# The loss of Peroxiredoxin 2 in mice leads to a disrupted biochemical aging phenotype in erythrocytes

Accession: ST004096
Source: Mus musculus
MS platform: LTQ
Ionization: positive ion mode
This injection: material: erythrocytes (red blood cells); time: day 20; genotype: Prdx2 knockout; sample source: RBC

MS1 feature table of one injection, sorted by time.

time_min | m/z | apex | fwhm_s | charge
5.09 | 831.0 | 4.9e4 | 2 | 1
5.09 | 850.2 | 4.6e4 | 3 | -
5.09 | 461.2 | 3.3e4 | 3 | -
5.09 | 528.2 | 3.0e4 | 3 | -
5.09 | 559.3 | 2.0e4 | 2 | -
5.09 | 488.2 | 1.6e4 | 2 | -
5.09 | 526.1 | 1.3e4 | 4 | -
5.09 | 502.2 | 1.2e4 | 8 | -
5.09 | 802.6 | 1.1e4 | 3 | -
5.09 | 539.1 | 9.1e3 | 2 | -
5.10 | 866.5 | 5.4e4 | 3 | -
5.10 | 754.6 | 5.0e4 | 2 | 1
5.10 | 786.6 | 4.7e4 | 1 | 1
5.10 | 854.7 | 4.1e4 | 1 | 1
5.10 | 453.3 | 3.9e4 | 2 | -
5.10 | 586.1 | 3.1e4 | 4 | 1
5.10 | 473.4 | 2.9e4 | 4 | -
5.10 | 517.2 | 2.5e4 | 3 | -
5.10 | 544.1 | 2.0e4 | 2 | -
5.10 | 523.4 | 2.0e4 | 7 | -
5.10 | 514.2 | 1.7e4 | 3 | -
5.10 | 814.1 | 1.5e4 | 3 | -
5.10 | 682.3 | 9.8e3 | 2 | -
5.10 | 708.4 | 8.2e3 | 3 | -
5.10 | 761.3 | 8.2e3 | 3 | -
5.10 | 857.3 | 8.1e3 | 4 | -
5.10 | 638.4 | 8.0e3 | 4 | -
5.10 | 499.3 | 7.9e3 | 6 | -
5.10 | 814.6 | 4.0e4 | 3 | -
5.10 | 558.3 | 3.0e4 | 3 | -
5.10 | 309.2 | 2.8e4 | 5 | -
5.10 | 614.3 | 2.6e4 | 3 | 1
5.10 | 563.5 | 2.1e4 | 3 | -
5.10 | 658.3 | 2.1e4 | 5 | -
5.10 | 500.2 | 1.7e4 | 6 | -
5.10 | 490.3 | 1.3e4 | 3 | -
5.10 | 711.1 | 1.2e4 | 4 | -
5.10 | 766.9 | 9.9e3 | 2 | -
5.10 | 722.0 | 9.6e3 | 4 | -
5.10 | 669.5 | 8.5e3 | 4 | -
